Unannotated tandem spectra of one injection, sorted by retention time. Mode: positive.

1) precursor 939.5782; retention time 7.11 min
87.0428 2
89.0595 10
102.0670 2
117.0907 3
133.0850 20
144.0753 4
146.0923 5
155.0978 2
166.0906 3
168.1065 2
175.0948 2
177.1110 16
178.1130 2
188.1015 5
199.1258 2
201.1085 2
210.1146 3
221.1363 6
232.1251 3
254.1383 4
283.1718 6
309.1857 2
311.2914 100
312.2950 25
313.2981 5
365.2598 2
377.2118 4
421.2372 2

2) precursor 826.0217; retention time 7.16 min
89.0595 6
113.0627 3
131.0712 3
133.0858 17
177.1126 12
184.0744 3
199.0963 3
199.1206 3
221.1374 4
239.1467 3
243.1237 4
265.1625 3
267.2655 2
283.1725 7
283.2621 4
284.1814 3
307.2598 4
309.1917 3
311.2937 100
312.2954 22
313.2958 5
327.1939 3
377.2110 4
421.2357 3
595.3221 3
822.5008 3
823.4886 4
823.5829 3

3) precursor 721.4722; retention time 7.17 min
87.0454 2
89.0602 4
133.0861 10
144.0768 1
177.1119 6
188.1031 3
210.1167 1
221.1393 2
232.1271 1
239.2362 1
281.2463 1
283.1732 2
283.2627 100
284.2655 18
285.2668 2
311.2933 18
312.2968 5
327.2885 1
333.1875 1
375.1973 1
377.2132 3
421.2365 2
507.2771 1
513.3373 1
701.3887 1

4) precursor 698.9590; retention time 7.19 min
87.0443 1
89.0608 4
102.0676 1
133.0860 8
144.0771 2
166.0898 1
175.0961 2
177.1117 5
188.1024 2
221.1382 2
283.1770 2
283.2627 100
284.2659 17
285.2680 2
311.2939 12
312.2975 3
333.1889 1
377.2135 3
421.2419 2

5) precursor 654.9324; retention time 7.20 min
89.0605 2
133.0861 6
177.1126 3
221.1380 1
283.2630 100
284.2663 19
285.2698 2
311.2939 9
312.2967 2
333.1864 1
377.2134 2
421.2413 1

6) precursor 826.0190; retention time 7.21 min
87.0457 3
89.0616 9
102.0678 5
124.0823 2
133.0865 16
134.0902 2
159.1029 2
166.0907 3
175.1000 4
177.1125 13
184.0765 3
188.1026 2
210.1161 2
219.1245 2
221.1380 3
239.1524 2
265.1660 3
283.1761 2
283.2669 4
311.2952 100
312.2990 30
313.3026 3
327.2030 3
331.1749 2
333.1845 3
377.2146 3
421.2486 3
745.4127 3

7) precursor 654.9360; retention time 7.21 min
89.0603 2
133.0865 6
177.1127 3
221.1391 1
283.2644 100
284.2671 17
285.2709 2
311.2950 7
312.2982 1
333.1882 1
377.2155 2
421.2433 1

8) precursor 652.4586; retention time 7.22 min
89.0608 2
133.0866 7
144.0776 1
166.0912 1
177.1132 4
221.1383 2
283.1776 1
283.2641 100
284.2671 18
285.2683 2
311.2950 12
312.2971 3
333.1888 2
377.2151 3
421.2424 1
471.2952 1

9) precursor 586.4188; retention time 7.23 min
89.0605 2
133.0866 4
177.1129 2
283.2645 100
284.2676 16
285.2692 2
333.1897 1
377.2156 2

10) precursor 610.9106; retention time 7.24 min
89.0609 2
133.0869 4
177.1126 2
283.2646 100
284.2677 18
285.2698 2
311.2955 2
333.1898 1
377.2155 2

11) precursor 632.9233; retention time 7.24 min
89.0609 3
95.0865 2
133.0873 7
177.1122 5
221.1380 2
283.1778 1
283.2642 100
284.2675 22
285.2701 3
311.2955 9
312.2982 2
333.1880 2
377.2164 2
421.2439 2

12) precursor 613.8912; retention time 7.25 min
89.0605 3
95.0881 1
133.0870 6
144.0773 1
177.1129 4
188.1053 1
199.0950 1
221.1394 1
283.1782 1
283.2643 100
284.2676 28
285.2699 4
289.1626 1
311.2954 10
312.2993 3
333.1895 2
377.2149 4
421.2411 2
485.3151 1
513.3430 1
613.8886 68

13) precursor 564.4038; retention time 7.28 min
89.0603 2
133.0865 4
177.1120 2
283.2635 100
284.2666 15
285.2697 2
333.1885 1
377.2140 2

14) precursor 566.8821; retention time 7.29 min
89.0608 2
109.1015 1
133.0868 4
177.1121 4
283.2635 100
284.2666 20
285.2708 2
311.2945 2
333.1882 2
377.2143 3

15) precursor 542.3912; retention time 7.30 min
89.0605 2
133.0861 3
177.1121 2
283.2637 100
284.2668 17
285.2692 1
333.1894 2
377.2141 2

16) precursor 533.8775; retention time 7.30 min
89.0603 2
133.0866 4
177.1122 1
283.2635 100
284.2667 17
285.2692 2
377.2151 1

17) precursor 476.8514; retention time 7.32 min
81.0700 1
95.0852 2
133.0860 2
177.1135 2
239.2372 2
251.0500 2
283.1767 1
283.2630 100
284.2659 19
285.2683 4
333.1897 2
377.2149 3
421.2414 2
465.2615 1

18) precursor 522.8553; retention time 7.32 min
89.0609 3
95.0858 1
133.0862 3
177.1140 2
283.2634 100
284.2660 19
285.2688 3
333.1878 1
377.2132 2
421.2408 1

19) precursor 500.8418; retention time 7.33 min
89.0607 1
95.0856 1
133.0866 3
177.1120 1
283.2633 100
284.2664 17
285.2695 2
333.1877 2
377.2127 2
421.2388 1

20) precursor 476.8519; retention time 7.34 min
89.0608 2
95.0866 3
109.1017 2
133.0858 3
251.0464 1
283.2628 100
284.2662 18
285.2683 1
307.1078 1
333.1868 2
377.2156 2
378.2160 1
421.2391 1

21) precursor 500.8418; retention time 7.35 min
81.0700 2
89.0616 2
95.0863 3
109.1022 1
133.0859 3
137.1337 1
177.1121 3
227.1288 1
239.2362 1
283.2629 100
284.2660 22
284.3172 1
285.2709 4
289.1593 1
333.1847 2
334.1878 1
377.2193 2
399.2366 1
413.2423 1
419.2251 1
421.2358 1
427.2688 1
457.2930 1
481.2603 1

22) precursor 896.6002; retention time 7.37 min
283.2628 7
284.2668 6
285.2690 2
896.6001 100

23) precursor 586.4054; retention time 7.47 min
93.0774 22
125.1096 20
133.0872 41
161.1185 21
188.1436 22
194.1510 20
206.0888 21
206.1202 19
207.0992 22
221.1400 19
243.2898 19
259.1135 21
261.1468 30
270.0486 23
283.2607 100
284.2662 61
285.2695 33
297.2770 57
299.2737 26
311.2921 30
313.2691 21
333.1585 21
339.3225 25
382.3252 22
414.2324 20
529.3351 19
579.3512 19
583.3892 22

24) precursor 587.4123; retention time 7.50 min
121.1001 1
123.0911 1
133.0929 1
189.1154 1
210.1137 1
227.1207 1
239.2410 1
243.1223 1
283.1729 1
283.2621 3
284.2706 3
285.2748 1
286.2788 1
297.2794 3
298.2819 2
311.2976 1
312.2973 1
317.1702 2
319.8170 1
331.1719 1
339.3238 2
378.2634 1
441.3357 1
497.3404 1
499.2697 1
584.3603 1
585.4035 1
587.4133 100

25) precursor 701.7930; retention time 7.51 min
89.0616 7
115.0775 4
133.0864 17
134.0905 5
177.1124 14
178.1145 6
188.1020 11
221.1374 8
267.2665 7
283.1685 4
283.2617 22
284.2679 6
293.2072 4
311.2939 100
311.3488 5
312.2978 25
313.2970 5
331.1746 4
333.1879 6
377.2167 4
378.2172 4
436.2256 4
450.2664 4
463.2527 4
525.2943 5
675.4216 5
676.0764 5
699.4478 4

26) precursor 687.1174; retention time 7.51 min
87.0439 4
89.0623 7
131.0730 5
133.0855 16
144.0755 4
177.1122 16
221.1392 3
267.1604 3
283.1722 5
283.2608 12
309.2732 4
311.2935 100
312.2973 36
313.3005 8
331.1690 4
333.1885 4
339.3254 6
377.2171 6
391.2058 3
421.2430 9
465.2650 4
483.3287 4
485.3041 5
569.3146 4
620.3945 4
639.3662 4
657.3643 4
685.4780 7

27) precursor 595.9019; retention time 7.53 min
89.0598 4
99.0456 3
105.0642 2
109.1006 3
117.0902 3
119.0846 2
123.0801 2
133.0880 6
137.0960 3
146.0853 2
177.1102 5
240.1478 2
283.2632 6
297.2785 100
298.2819 26
298.3321 2
299.2863 4
309.2821 2
311.2884 6
312.3042 4
333.1884 3
377.2201 5
419.2786 2
465.2758 3
485.3055 4
507.2557 2
593.3940 7
594.3922 3

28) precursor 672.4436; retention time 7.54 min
89.0613 11
97.1011 8
119.0854 5
133.0843 6
138.1028 5
173.1179 5
177.1147 21
188.1003 8
273.1013 5
283.1791 6
283.2621 17
284.2681 5
289.2282 5
309.2821 5
311.2939 100
312.2982 22
339.3242 11
340.3205 5
377.2151 7
421.2427 5
471.2870 5
511.3174 6
573.3574 5
614.3406 6
646.4012 8
669.4971 7
670.3888 6
670.4764 5

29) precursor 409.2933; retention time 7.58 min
111.0816 20
112.0408 21
121.1083 20
123.1197 23
145.0951 23
193.1203 22
199.1106 19
227.0187 19
229.0968 19
249.1584 21
255.1222 21
265.1170 20
267.1767 21
283.2630 100
284.2645 83
285.2680 17
351.1805 17
409.2901 43

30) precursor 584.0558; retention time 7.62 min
95.0553 5
133.0861 18
135.1164 6
177.1123 9
178.1143 5
190.1102 5
221.1457 5
283.1754 6
283.2615 8
284.2674 5
311.2947 100
312.2983 35
313.3040 5
339.3265 5
349.1771 6
371.2358 4
375.2035 6
377.2195 8
421.2453 7
425.3319 6
427.3495 4
465.2685 6
471.2889 6
525.2997 5
527.3602 7
546.3590 5
552.3569 5
558.9947 5

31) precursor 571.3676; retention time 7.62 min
89.0622 5
95.0858 3
98.1083 3
133.0847 12
177.1128 11
199.0975 3
209.1119 3
239.1493 4
311.2938 100
312.2982 19
313.2794 5
333.1908 6
351.1771 4
377.2158 10
421.2403 6
470.3294 4
499.3307 4
527.3587 4
569.3137 5
569.4060 5

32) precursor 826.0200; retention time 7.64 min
89.0621 4
117.0884 5
133.0857 11
135.0769 2
175.0932 3
177.1127 8
195.1245 3
221.1373 4
232.1284 3
245.1353 2
254.1415 3
283.1764 4
283.2635 10
284.2664 4
309.2803 2
311.2937 100
312.2997 24
313.2991 4
333.1910 5
377.2150 3
381.3020 3
421.2376 6
421.2888 3
467.3406 3
469.2943 2
822.5520 3
823.5356 3
826.0194 46

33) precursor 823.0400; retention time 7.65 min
89.0608 4
133.0867 11
146.0922 2
177.1113 11
178.1164 3
184.0735 3
221.1365 2
254.1382 2
283.1768 2
283.2611 7
309.2782 3
311.2943 100
312.2975 22
313.2973 4
327.2079 2
333.1868 3
339.3251 3
421.2920 11
422.2944 6
423.3091 8
424.3560 2
449.3191 4
465.2622 3
467.3465 7
771.4348 3
819.5596 2
820.5281 3
823.0433 3

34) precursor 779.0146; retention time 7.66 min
89.0603 3
133.0863 8
144.0775 1
166.0894 2
175.0962 1
177.1120 6
188.1023 2
221.1380 2
265.1652 1
283.1740 1
283.2621 3
309.2775 1
311.2943 100
312.2976 22
313.2994 3
355.3222 1
377.2145 2
421.2396 1
421.2930 3
776.5240 2
777.0292 2

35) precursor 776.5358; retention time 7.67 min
87.0447 1
89.0600 4
95.0868 1
109.1016 1
133.0863 9
177.1118 8
178.1178 1
219.1220 1
221.1376 2
283.1764 1
283.2625 16
284.2646 3
309.1878 1
309.2751 1
311.2942 100
312.2972 20
313.2993 3
333.1899 2
355.3192 1
377.2155 2
421.2415 2
513.3398 1
776.5275 3

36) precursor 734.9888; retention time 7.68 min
89.0606 3
133.0862 5
144.0774 2
166.0897 1
177.1124 3
188.1033 1
221.1386 1
283.2630 1
311.2948 100
312.2980 19
313.3005 2
333.1900 1
377.2148 2
421.2403 1

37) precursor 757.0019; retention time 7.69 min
87.0441 2
89.0603 3
95.0869 1
97.1032 1
102.0688 1
123.1184 1
133.0867 10
134.0917 1
144.0762 1
166.0899 1
175.0979 1
177.1113 5
178.1129 1
199.1235 1
221.1384 3
227.1268 1
232.1277 1
283.1763 2
283.2619 7
311.2947 100
312.2970 23
313.2971 3
333.1862 1
377.2161 4
421.2405 2
422.2439 1
471.2977 1
507.2762 1

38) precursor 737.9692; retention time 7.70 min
89.0610 3
133.0861 7
144.0780 3
166.0900 2
177.1122 3
188.1015 3
210.1135 2
221.1367 1
232.1273 1
283.1750 2
283.2641 4
289.1619 1
311.2945 100
312.2974 29
313.2990 4
333.1894 2
377.2144 5
378.2198 1
381.2990 3
421.2422 3
422.2414 1
465.2638 1
595.3315 1
701.3962 1
734.9857 1
735.4942 1
737.9676 80

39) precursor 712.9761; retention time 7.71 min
89.0606 3
133.0862 6
144.0770 1
166.0901 1
177.1121 4
188.1029 1
221.1388 1
311.2948 100
312.2981 20
313.3017 2
333.1893 1
377.2132 2
421.2411 1

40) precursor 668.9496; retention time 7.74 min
89.0601 2
133.0863 4
177.1125 2
311.2948 100
312.2980 19
313.3006 2
377.2143 1

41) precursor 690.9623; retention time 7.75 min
89.0596 3
95.0847 1
133.0861 7
177.1126 5
221.1371 2
283.1752 2
283.2617 2
309.2774 2
311.2939 100
312.2968 24
313.3011 4
333.1865 2
377.2152 1
421.2384 2
457.2763 1
657.3657 1

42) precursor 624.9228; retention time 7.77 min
89.0603 1
133.0866 4
177.1119 2
311.2945 100
312.2976 17
313.3000 2
377.2142 1
421.2406 1

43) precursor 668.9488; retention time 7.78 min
89.0606 3
109.1055 2
121.1022 2
124.9982 2
131.0736 2
133.0873 6
134.0913 2
177.1112 3
184.0729 9
185.0758 2
189.1027 2
221.1371 2
223.1434 2
283.1726 3
283.2620 5
309.2756 2
311.2933 100
312.2961 20
359.2054 2
377.2120 2
422.2436 2
485.3069 1
543.3494 2
545.1111 1
605.8901 4
613.3436 3
645.8576 2
657.3486 2

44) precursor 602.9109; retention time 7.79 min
89.0609 1
133.0868 4
177.1124 2
311.2951 100
312.2983 17
313.3010 2
377.2141 1
421.2404 1

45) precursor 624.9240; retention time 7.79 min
89.0609 2
133.0859 4
177.1127 3
311.2947 100
312.2979 19
313.3016 3
333.1899 1
377.2160 2
421.2403 1
622.0287 2

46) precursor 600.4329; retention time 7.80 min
89.0604 2
133.0865 4
177.1127 2
311.2950 100
312.2983 16
313.3005 1
377.2144 1

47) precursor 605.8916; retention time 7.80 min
89.0606 1
133.0861 2
177.1127 2
311.2947 100
312.2979 29
313.3000 5
333.1885 2
377.2153 2
421.2405 2
605.8897 87

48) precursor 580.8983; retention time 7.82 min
89.0608 2
133.0869 2
177.1125 2
311.2954 100
312.2984 16
313.3007 2
377.2153 1
421.2412 1

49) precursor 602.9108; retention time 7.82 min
89.0615 2
109.1008 1
133.0866 5
177.1132 4
311.2950 100
312.2982 21
313.3020 4
333.1885 1
377.2160 2
421.2422 1
485.3105 1
569.3143 1

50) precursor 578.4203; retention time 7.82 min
89.0609 2
95.0867 1
133.0863 3
177.1129 2
311.2953 100
312.2980 16
313.3009 2
377.2145 1
421.2409 1

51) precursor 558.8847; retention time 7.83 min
89.0602 1
95.0862 1
133.0864 2
177.1117 1
311.2954 100
312.2985 17
313.3015 2
377.2152 1

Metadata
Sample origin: Homo sapiens
Instrument: maXis
Run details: side: Left; method: reverse phase C18, ESI positive, maXis Impact HD; material: face skin swab; time: lab visit; extract: methanol 100%; clinical group: transplant recipients, chronic illness; treatment: immunosuppressant therapy after organ transplant
Study: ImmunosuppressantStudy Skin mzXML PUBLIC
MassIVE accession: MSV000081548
